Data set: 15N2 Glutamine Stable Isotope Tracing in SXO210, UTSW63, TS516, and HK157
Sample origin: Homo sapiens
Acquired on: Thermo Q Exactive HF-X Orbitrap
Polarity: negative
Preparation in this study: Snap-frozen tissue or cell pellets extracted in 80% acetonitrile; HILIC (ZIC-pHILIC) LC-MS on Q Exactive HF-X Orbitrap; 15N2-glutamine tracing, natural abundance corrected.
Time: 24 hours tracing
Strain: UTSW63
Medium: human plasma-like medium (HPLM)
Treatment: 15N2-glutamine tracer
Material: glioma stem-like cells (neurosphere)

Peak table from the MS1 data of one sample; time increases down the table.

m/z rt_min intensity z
325.125 7.89 7.2e4 -
404.104 7.89 6.1e4 -
140.986 7.89 5.7e4 -
578.009 7.89 5.7e4 -
157.013 7.89 5.3e4 -
183.017 7.89 5.1e4 -
240.976 7.89 4.5e4 -
127.001 7.89 3.2e4 -
230.039 7.91 1.0e5 -
225.003 7.91 6.8e4 -
562.035 7.91 6.5e4 -
319.027 7.91 5.6e4 -
286.911 7.93 2.6e5 -
288.908 7.93 1.3e5 -
121.944 7.93 1.1e5 -
116.928 7.93 6.1e4 -
119.059 7.93 4.7e4 -
94.998 7.93 4.5e4 -
96.976 7.93 4.5e4 -
313.931 7.93 3.9e4 -
332.853 7.93 3.9e4 -
119.947 7.95 3.0e5 -
146.966 7.95 1.4e5 -
471.104 7.95 1.1e5 -
238.910 7.95 7.0e4 -
158.989 7.95 6.4e4 -
507.081 7.95 5.1e4 -
196.900 7.95 4.0e4 -
167.994 7.95 3.9e4 -
173.000 7.95 3.3e4 -
412.031 7.97 3.4e5 1
118.969 7.97 1.4e5 -
216.023 7.97 8.7e4 -
141.020 7.97 8.4e4 -
74.962 7.97 8.3e4 -
316.879 7.97 7.3e4 -
328.924 7.97 6.9e4 -
131.048 7.97 5.6e4 -
222.936 7.97 4.7e4 -
223.020 7.97 4.3e4 -
457.089 7.97 4.2e4 -
335.902 7.97 3.6e4 -
115.920 7.97 3.5e4 -
144.991 7.97 3.3e4 -
189.004 7.99 4.2e5 -
116.972 7.99 3.7e5 -
191.001 7.99 1.2e5 -
336.898 7.99 1.1e5 -
153.028 7.99 1.1e5 -
246.981 7.99 7.0e4 -
101.058 7.99 4.9e4 -
302.890 7.99 3.9e4 -
278.928 7.99 3.6e4 -
310.902 7.99 3.6e4 -
154.947 8.01 6.8e5 -
113.035 8.01 2.8e5 -
243.029 8.01 1.2e5 -
220.944 8.01 1.1e5 -
233.924 8.01 8.0e4 -
213.049 8.01 6.9e4 -
95.025 8.01 6.7e4 -
292.891 8.01 5.8e4 -
254.961 8.01 5.6e4 -
268.901 8.01 5.1e4 -
156.944 8.01 5.1e4 -
236.918 8.01 4.7e4 -
215.028 8.01 4.4e4 -
302.947 8.01 3.8e4 -
358.880 8.01 3.3e4 -
456.857 8.01 3.2e4 -
231.018 8.03 5.2e5 -
72.993 8.03 4.8e5 -
232.924 8.03 4.3e5 -
173.957 8.03 2.7e5 1
232.979 8.03 2.1e5 -
114.019 8.03 2.0e5 -
174.954 8.03 1.5e5 -
242.051 8.03 1.2e5 -
204.970 8.03 7.8e4 -
96.977 8.03 6.3e4 -
220.887 8.03 5.4e4 -
204.913 8.03 5.2e4 -
241.217 8.03 4.6e4 -
234.921 8.03 4.6e4 -
305.011 8.03 4.5e4 -
115.003 8.03 4.2e4 -
156.027 8.03 3.5e4 -
132.923 8.05 8.1e4 -
262.955 8.05 7.7e4 -
311.109 8.05 5.7e4 -
249.055 8.05 4.4e4 -
180.952 8.05 4.4e4 -
87.020 8.05 4.2e4 -
120.035 8.05 3.9e4 -
197.958 8.05 3.7e4 -
235.953 8.07 1.3e5 -
182.032 8.07 1.1e5 -
180.944 8.07 6.6e4 -
444.041 8.07 5.7e4 -
116.959 8.07 5.3e4 -
155.947 8.07 5.2e4 -
110.007 8.07 4.9e4 -
157.994 8.07 4.0e4 -
205.052 8.07 3.2e4 -
122.985 8.09 5.3e5 -
115.999 8.09 4.8e5 -
218.035 8.09 3.5e5 -
283.029 8.09 3.3e5 -
361.007 8.09 2.9e5 -
181.015 8.09 2.0e5 -
95.980 8.09 1.3e5 -
204.988 8.09 1.3e5 -
220.032 8.09 1.2e5 -
282.033 8.09 1.0e5 -
134.045 8.09 7.3e4 -
333.971 8.09 6.6e4 -
529.130 8.09 5.0e4 -
185.154 8.09 4.3e4 -
199.134 8.09 4.3e4 -
182.058 8.11 6.2e5 -
244.059 8.11 3.3e5 -
76.970 8.11 2.5e5 -
178.972 8.11 2.3e5 -
367.105 8.11 1.6e5 -
143.046 8.11 1.0e5 -
346.055 8.11 9.4e4 -
296.051 8.11 8.4e4 -
168.083 8.11 8.0e4 -
95.962 8.11 8.0e4 -
360.010 8.11 7.4e4 -
154.928 8.11 6.4e4 -
168.985 8.11 6.1e4 -
246.020 8.11 6.0e4 -
148.015 8.11 5.9e4 -
177.034 8.11 5.3e4 -
176.056 8.11 4.5e4 -
362.039 8.11 4.5e4 -
239.059 8.11 4.2e4 -
385.111 8.11 3.9e4 -
403.988 8.11 3.7e4 -
286.991 8.11 3.3e4 -
307.074 8.13 5.2e5 -
102.056 8.13 3.3e5 -
254.078 8.13 3.0e5 -
288.066 8.13 2.7e5 -
284.098 8.13 2.3e5 -
278.000 8.13 2.0e5 -
228.099 8.13 2.0e5 -
76.520 8.13 1.1e5 -
511.124 8.13 1.1e5 -
140.011 8.13 9.9e4 -
549.080 8.13 8.4e4 -
533.106 8.13 8.2e4 -
403.555 8.13 7.2e4 -
489.142 8.13 6.2e4 -
164.994 8.13 5.8e4 -
397.114 8.13 5.6e4 -
76.521 8.13 5.1e4 -
95.976 8.13 4.7e4 -
366.108 8.13 4.3e4 -
217.021 8.13 4.3e4 -
571.062 8.13 4.2e4 -
129.031 8.13 4.1e4 -
137.035 8.13 4.1e4 -
196.983 8.13 3.9e4 -
245.077 8.15 2.6e5 -
350.040 8.15 2.4e5 -
366.014 8.15 2.1e5 -
210.088 8.15 1.6e5 -
664.117 8.15 1.5e5 -
386.017 8.15 1.2e5 -
401.990 8.15 1.2e5 -
72.009 8.15 1.0e5 -
305.044 8.15 1.0e5 -
160.007 8.15 9.4e4 -
236.030 8.15 8.7e4 -
388.013 8.15 8.3e4 -
186.038 8.15 8.0e4 -
410.050 8.15 7.8e4 -
673.098 8.15 6.0e4 -
208.000 8.15 5.6e4 -
154.966 8.15 5.6e4 -
138.982 8.15 5.5e4 -
657.124 8.15 5.0e4 -
543.114 8.15 4.6e4 -
101.042 8.15 4.3e4 -
154.028 8.15 4.3e4 -
410.061 8.15 4.1e4 -
299.026 8.15 4.1e4 -
135.045 8.15 3.9e4 -
256.991 8.15 3.9e4 -
94.963 8.15 3.8e4 -
250.947 8.15 3.2e4 -
306.087 8.16 2.0e5 -
306.178 8.16 2.0e5 -
195.051 8.16 1.6e5 -
161.994 8.16 9.9e4 -
285.985 8.16 8.1e4 -
635.142 8.16 7.8e4 -
381.988 8.16 6.9e4 -
